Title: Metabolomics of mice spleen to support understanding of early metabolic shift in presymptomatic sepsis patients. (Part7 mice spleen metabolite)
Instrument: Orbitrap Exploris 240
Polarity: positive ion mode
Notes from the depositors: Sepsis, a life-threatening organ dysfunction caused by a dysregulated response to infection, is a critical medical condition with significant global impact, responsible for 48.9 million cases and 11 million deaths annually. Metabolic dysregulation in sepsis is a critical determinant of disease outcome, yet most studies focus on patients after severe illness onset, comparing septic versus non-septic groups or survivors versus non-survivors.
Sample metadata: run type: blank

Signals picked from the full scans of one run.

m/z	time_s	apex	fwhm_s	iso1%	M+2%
239.162	495	8.9e5	4	12	-
645.902	495	7.0e5	3	-	-
263.081	495	5.2e5	3	-	-
667.916	495	4.6e5	3	-	-
325.143	496	5.5e6	3	21	-
535.335	496	1.7e6	3	64	-
579.361	496	1.5e6	4	23	-
601.374	496	1.4e6	3	-	-
111.117	496	8.7e5	5	-	-
304.300	496	7.1e5	3	-	-
229.143	496	6.9e5	3	-	-
223.064	497	2.6e6	3	-	-
513.322	497	1.5e6	3	56	-
297.082	497	1.2e6	3	-	-
491.811	497	8.0e5	3	38	-
469.798	497	5.9e5	3	-	-
430.888	497	5.1e5	3	-	-
315.093	497	5.1e5	3	-	-
432.885	497	4.6e5	3	-	-
288.290	497	1.5e6	3	19	-
447.283	497	7.1e5	3	-	-
268.227	497	6.9e5	5	16	-
744.453	497	5.6e5	3	-	-
788.479	497	5.4e5	3	-	-
325.201	499	5.4e5	4	-	-
689.427	499	5.0e5	4	81	-
185.154	499	4.7e5	3	-	-
623.388	500	1.9e6	3	73	-
645.401	500	1.3e6	4	79	-
667.414	500	9.1e5	3	67	-
557.348	500	3.4e6	3	62	-
579.361	500	2.9e6	4	62	-
601.374	500	2.4e6	3	65	-
249.183	500	1.1e6	4	-	-
191.179	500	1.1e6	4	13	-
209.190	500	1.1e6	4	15	-
135.117	500	6.1e5	3	-	-
513.322	501	3.5e6	3	57	-
535.335	501	3.4e6	4	58	-
327.078	501	2.7e6	3	21	-
310.201	501	8.1e5	3	-	-
491.309	502	3.2e6	3	61	-
469.296	502	3.0e6	3	51	-
447.283	502	2.0e6	3	57	-
294.206	502	1.2e6	3	15	-
221.117	502	5.1e5	4	-	-
920.558	502	4.7e5	4	43	-
87.080	502	2.6e7	10	-	-
744.453	502	2.3e6	3	42	12
788.479	502	1.8e6	3	41	14
231.159	502	1.6e6	3	-	-
425.270	502	1.6e6	3	42	-
832.505	502	1.4e6	3	43	14
189.073	502	1.3e6	138	8	-
876.532	502	8.9e5	3	45	-
175.096	502	6.9e5	3	-	-
403.257	502	6.0e5	4	56	-
101.023	502	4.8e5	3	-	-
700.427	503	2.4e6	3	40	-
656.401	503	2.0e6	4	37	9
612.374	503	1.6e6	3	35	-
568.348	503	1.3e6	3	33	-
524.322	503	8.9e5	3	32	-
480.296	503	6.1e5	3	32	-
309.206	504	1.9e6	3	-	-
345.275	504	3.1e6	3	20	-
239.164	506	1.7e6	3	15	-
183.102	506	5.0e5	4	-	-
310.201	507	8.5e5	3	20	-
297.204	507	5.9e5	62	-	-
301.249	508	6.9e5	3	-	-
324.274	508	2.8e6	3	19	-
291.195	508	1.1e6	3	21	-
331.188	508	8.9e5	3	-	-
343.295	510	3.1e6	3	23	-
365.278	510	6.2e5	4	-	-
87.080	511	2.5e7	10	-	-
299.162	511	3.4e6	3	17	-
161.096	511	3.2e6	3	11	-
277.180	511	2.5e6	3	20	-
203.107	511	1.8e6	3	13	-
221.117	511	1.3e6	4	15	-
280.248	511	8.2e5	4	-	-
238.144	511	6.6e5	3	-	-
263.222	511	5.1e5	5	-	-
354.285	512	2.2e6	4	17	-
256.300	516	8.0e5	5	18	-
235.169	517	1.2e6	3	16	-
302.305	518	3.9e6	4	20	-
245.175	520	6.5e6	3	14	-
115.039	520	4.5e6	3	5	-
171.102	520	3.0e6	3	11	-
267.157	520	7.2e5	3	-	-
189.112	520	6.7e5	3	-	-
87.044	520	6.0e5	4	-	-
129.055	520	5.7e5	3	-	-
332.279	522	5.1e5	3	-	-
337.235	522	4.6e5	3	-	-
382.295	522	4.6e5	3	-	-
279.232	522	4.6e5	4	-	-
315.264	522	8.2e5	6	18	-
288.253	524	1.6e6	4	18	-
310.235	524	4.6e5	4	-	-
73.065	525	6.2e6	5	-	-
249.185	526	3.4e6	4	16	-
212.201	526	5.8e5	4	-	-
682.290	526	5.4e5	61	-	-
444.362	528	1.4e6	5	31	-
430.346	528	2.3e8	3	27	4
842.659	528	8.6e7	3	55	16
377.299	528	2.6e7	3	28	4
825.633	528	2.2e7	3	54	17
847.615	528	1.2e7	3	52	16
435.302	528	1.1e7	5	26	4
359.288	528	7.1e6	3	26	4
395.309	528	5.6e6	3	24	4
358.282	528	5.0e6	3	-	-
93.630	528	3.8e6	2	-	-
93.741	528	1.9e6	2	-	-
429.340	528	1.9e6	3	-	-
841.654	528	1.7e6	3	-	-
540.269	528	1.7e6	3	36	-
467.239	528	1.5e6	3	25	-
376.293	528	1.4e6	3	-	-
863.587	528	1.1e6	3	30	-
451.276	528	9.8e5	5	35	-
879.551	528	8.5e5	3	-	-
93.628	528	6.2e5	3	-	-
203.086	528	5.7e5	5	-	-
413.320	528	5.7e5	3	-	-
581.232	528	5.7e5	5	24	-
94.180	528	4.8e5	3	-	-
87.080	529	3.1e7	5	-	-
202.078	529	1.6e6	6	14	-
315.301	529	1.5e6	4	21	-
213.149	529	1.0e6	4	-	-
316.321	529	6.7e5	4	-	-
783.552	529	1.5e6	3	-	-
778.598	529	6.6e5	3	-	-
349.259	529	6.5e5	5	-	-
267.172	529	5.7e5	4	-	-
87.080	530	2.9e7	6	-	-
331.248	530	1.3e7	3	19	3
257.211	530	1.3e6	4	24	-
310.310	530	1.3e6	13	23	-
366.285	530	9.4e5	3	-	-
371.240	531	1.8e7	3	21	2
313.143	531	8.3e6	3	19	2
387.214	531	7.5e5	3	-	-
205.086	531	5.3e6	5	14	-
91.054	531	3.6e6	3	9	-
335.125	531	1.3e6	3	23	-
248.258	531	5.0e5	4	-	-
149.023	532	8.2e6	4	8	-
163.039	532	1.8e6	5	8	-
195.102	532	5.8e5	3	-	-
265.216	532	4.7e5	3	-	-
279.159	533	6.8e6	4	18	-
244.227	533	5.9e6	3	17	-
266.209	533	1.2e6	4	13	-
269.248	533	5.0e5	5	18	-
259.190	535	5.2e6	4	16	-
361.222	535	1.8e6	3	20	-
383.204	535	7.9e5	3	20	-
129.055	535	6.4e5	4	-	-
281.173	535	5.2e5	3	-	-
200.201	536	1.2e7	3	12	-
222.183	536	1.6e6	3	13	-
389.112	536	1.5e6	3	31	17
297.082	536	1.3e6	3	-	-
223.064	536	6.6e5	3	-	-
360.324	536	4.7e5	14	-	-
149.023	538	1.6e7	3	8	-
279.159	538	1.3e7	3	18	2
205.086	538	1.3e7	3	13	-
163.039	538	3.9e6	3	11	-
301.141	538	2.8e6	4	20	-
233.211	539	4.6e5	4	-	-
185.117	540	2.3e6	4	10	-
399.235	541	6.5e5	4	-	-
271.227	542	1.4e6	5	15	-
285.242	542	7.7e5	5	24	-
87.080	543	2.6e7	12	-	-
297.204	543	2.9e6	4	16	-
191.086	543	2.1e6	3	17	-
292.285	543	6.7e5	3	-	-
233.190	543	6.7e5	3	-	-
275.222	543	6.3e5	5	-	-
366.285	544	1.1e7	5	19	3
257.211	544	4.2e6	5	16	-
275.258	544	7.0e5	3	-	-
371.240	545	6.5e7	5	20	3
331.248	545	3.9e7	4	20	3
349.258	545	1.4e7	5	19	3
387.214	545	3.5e6	5	21	8
380.301	545	2.0e6	5	25	-
719.491	545	8.7e5	3	26	-
392.281	545	6.5e5	5	-	-
397.237	545	6.0e5	6	19	-
357.244	545	4.7e5	5	-	-
72.081	545	4.9e6	77	-	-
132.958	547	2.1e6	335	-	-
321.167	547	7.9e5	3	-	-
200.201	547	1.3e6	4	16	-
416.367	548	1.5e6	4	34	-
247.227	550	8.4e5	8	19	-
440.268	551	2.8e6	3	21	-
423.242	551	6.2e5	4	25	-
336.311	551	2.3e6	4	21	-
443.205	551	2.1e6	4	22	-
421.223	551	1.4e6	4	21	-
416.268	551	1.2e6	4	18	-
319.284	551	9.8e5	4	18	-
459.179	551	8.9e5	4	24	-
308.279	552	6.2e5	9	19	-
427.267	552	5.6e5	5	25	-
291.253	553	1.2e6	9	17	-
352.306	553	5.8e5	7	19	-
335.279	553	5.2e5	8	24	-
273.185	553	1.6e6	4	18	-
87.080	555	2.8e7	10	-	-
73.065	555	7.1e6	39	-	-
399.235	555	3.6e6	5	23	4
359.243	555	2.2e6	5	20	-
394.280	555	1.4e6	5	19	-
574.449	555	5.9e5	3	-	-
301.218	555	5.0e5	3	-	-
297.204	556	4.6e7	4	16	2
257.211	556	2.8e7	4	16	1
275.222	556	2.0e7	4	18	2
571.418	556	2.6e6	3	30	-
183.174	556	2.3e6	4	13	-
313.178	556	2.3e6	5	20	7
292.248	556	1.5e6	4	13	-
579.404	556	5.4e5	3	-	-
318.244	556	4.7e5	4	-	-
460.294	557	4.0e6	4	21	-
380.337	557	3.7e6	4	22	-
465.249	557	1.2e6	4	21	-
487.231	557	1.1e6	4	26	-
363.311	557	9.2e5	3	21	-
251.201	557	4.2e6	4	17	-
268.227	557	1.1e6	4	17	-
191.179	557	9.1e5	5	16	-
373.306	558	6.2e5	4	23	-
424.363	561	4.3e6	4	25	5
504.320	561	3.5e6	4	22	4
387.274	561	6.1e5	9	22	-
429.319	561	5.7e5	4	-	-
531.257	561	5.3e5	4	-	-
87.080	564	2.7e7	8	-	-
381.298	564	3.9e6	11	25	3
427.267	564	2.7e6	7	22	4
405.285	564	8.5e5	5	23	-
468.389	565	4.6e6	4	25	5
359.316	565	2.4e6	11	-	-
422.311	565	1.9e6	5	25	-
548.346	565	1.6e6	4	26	-
341.305	565	7.8e5	11	24	-
376.342	566	7.2e5	11	27	-
371.327	567	1.1e6	4	24	-
675.419	568	7.6e5	5	67	-
512.416	569	2.6e6	4	30	6
592.373	569	1.4e6	4	29	7
631.393	569	1.2e6	7	76	-
653.406	569	9.6e5	7	74	-
609.380	570	1.5e6	7	77	-
87.080	571	2.7e7	6	-	-
587.366	571	2.0e6	7	66	-
258.243	571	9.4e5	6	18	-
565.353	572	2.4e6	8	65	-
247.227	572	2.9e6	3	16	-
403.233	572	2.4e6	3	20	-
556.442	572	1.4e6	4	34	-
636.399	572	1.1e6	4	30	9
107.070	572	1.0e6	5	-	-
425.215	572	9.6e5	3	22	-
329.160	572	8.4e5	4	17	-
543.340	573	2.5e6	8	67	-
521.327	574	2.5e6	9	56	-
291.253	574	1.3e6	3	18	-
680.425	574	7.4e5	4	35	-
308.280	574	5.6e5	4	-	-
335.279	574	4.6e5	5	-	-
499.314	575	2.1e6	9	65	-
600.468	575	6.6e5	5	29	-
284.331	575	5.6e5	6	23	-
396.332	575	5.2e5	4	-	-
477.301	576	1.7e6	9	56	-
936.568	576	5.2e5	8	56	20
330.337	576	5.6e5	4	23	-
724.451	576	4.6e5	5	35	-
87.080	577	2.7e7	14	-	-
101.096	577	5.5e6	61	-	-
325.199	577	1.8e6	4	19	-
285.206	577	1.5e6	4	16	-
455.288	577	1.0e6	9	57	-
892.542	577	7.5e5	9	58	19
848.516	578	1.1e6	9	52	17
804.489	579	1.3e6	9	51	14
422.311	579	1.2e6	5	25	-
427.267	580	2.7e6	5	23	-
760.463	580	1.4e6	9	47	16
405.285	580	9.9e5	5	23	-
375.290	580	4.9e5	4	50	-
287.222	580	1.9e7	7	18	2
245.175	580	5.9e6	4	15	-
203.128	580	1.6e6	4	10	-
217.143	580	1.6e6	4	13	-
185.117	580	1.0e6	5	10	-
231.159	580	7.8e5	5	-	-
309.204	581	1.9e6	7	15	-
716.437	581	1.2e6	9	49	11
672.411	582	1.0e6	9	38	-
304.248	583	6.8e6	4	18	2
628.384	583	8.2e5	9	37	-
318.264	583	5.5e5	7	18	-
199.169	584	2.1e7	4	13	-
111.117	584	9.9e6	4	9	-
584.358	584	5.5e5	9	42	-
87.080	592	2.7e7	4	-	-
343.332	594	6.9e5	4	18	-
87.080	598	2.7e7	11	-	-
73.065	598	6.7e6	6	-	-
463.131	599	1.0e6	4	44	25
402.358	602	1.8e6	5	26	-
272.258	603	1.4e6	5	17	-
101.096	607	5.2e6	10	-	-
228.232	609	1.0e6	4	15	-
72.081	612	4.4e6	21	-	-
299.258	612	7.4e5	11	20	-
313.274	612	4.6e5	13	23	-
261.242	615	5.8e5	4	19	-
251.047	616	6.3e6	5	13	1
363.172	616	7.1e5	5	23	-
73.065	617	6.4e6	22	-	-
101.096	619	5.2e6	11	-	-
364.342	627	6.3e5	4	21	-
471.236	627	5.0e5	5	27	-
101.096	635	5.4e6	110	-	-
488.325	635	8.9e5	5	24	-
408.368	635	7.2e5	5	21	-
556.442	636	5.4e5	6	-	-
512.416	637	5.7e5	6	-	-
285.242	638	4.9e5	5	15	-
325.235	639	1.3e6	4	17	-
172.133	639	9.0e5	6	9	-
194.115	639	6.5e5	6	-	-
303.253	639	5.8e5	5	-	-
468.389	639	5.1e5	6	-	-
73.065	641	6.3e6	11	-	-
452.395	643	8.3e5	5	25	-
532.351	643	7.7e5	5	24	-
87.080	645	2.7e7	26	-	-
661.411	647	5.3e5	6	75	-
639.398	649	6.0e5	6	78	-
496.421	650	8.4e5	5	30	-
617.385	650	8.1e5	6	75	-
683.293	652	6.4e5	123	-	-
595.372	652	9.5e5	5	68	-
87.080	654	2.7e7	7	-	-
573.358	654	9.9e5	6	67	-
551.345	656	9.2e5	6	65	-
399.359	657	4.9e5	5	27	-
678.338	657	4.7e5	108	-	-
529.332	658	8.8e5	6	67	-
73.065	660	5.9e6	3	-	-
507.319	660	6.3e5	6	69	-
253.214	662	6.7e5	5	16	-
87.080	663	2.7e7	6	-	-
660.308	664	8.9e5	104	-	-
644.495	664	5.5e5	5	37	-
677.335	664	1.4e6	113	-	-
600.468	665	7.7e5	5	31	-
391.284	666	3.2e6	12	25	4
413.266	666	9.6e5	12	29	-
556.442	667	8.7e5	5	30	-
512.416	668	1.0e6	5	32	-
468.389	670	1.2e6	5	27	-
820.500	670	4.7e5	6	60	18
275.258	671	2.3e6	5	17	-
654.332	672	1.8e6	5	41	8
424.363	672	1.2e6	5	32	-
380.337	673	9.2e5	5	20	-
363.311	673	6.2e5	5	23	-
319.284	673	1.0e6	5	22	-
336.311	673	6.3e5	5	26	-
87.080	678	2.7e7	15	-	-
73.065	678	6.4e6	5	-	-
87.080	683	2.7e7	10	-	-
658.510	688	6.4e5	8	36	-
553.408	689	5.2e5	23	-	-
614.484	691	7.8e5	8	36	-
73.065	691	6.4e6	7	-	-
570.458	692	8.6e5	9	31	-
526.431	694	9.1e5	9	28	-
482.405	696	8.3e5	8	28	-
438.379	698	6.0e5	9	32	-
73.065	703	6.3e6	5	-	-
371.316	704	1.2e6	12	27	-
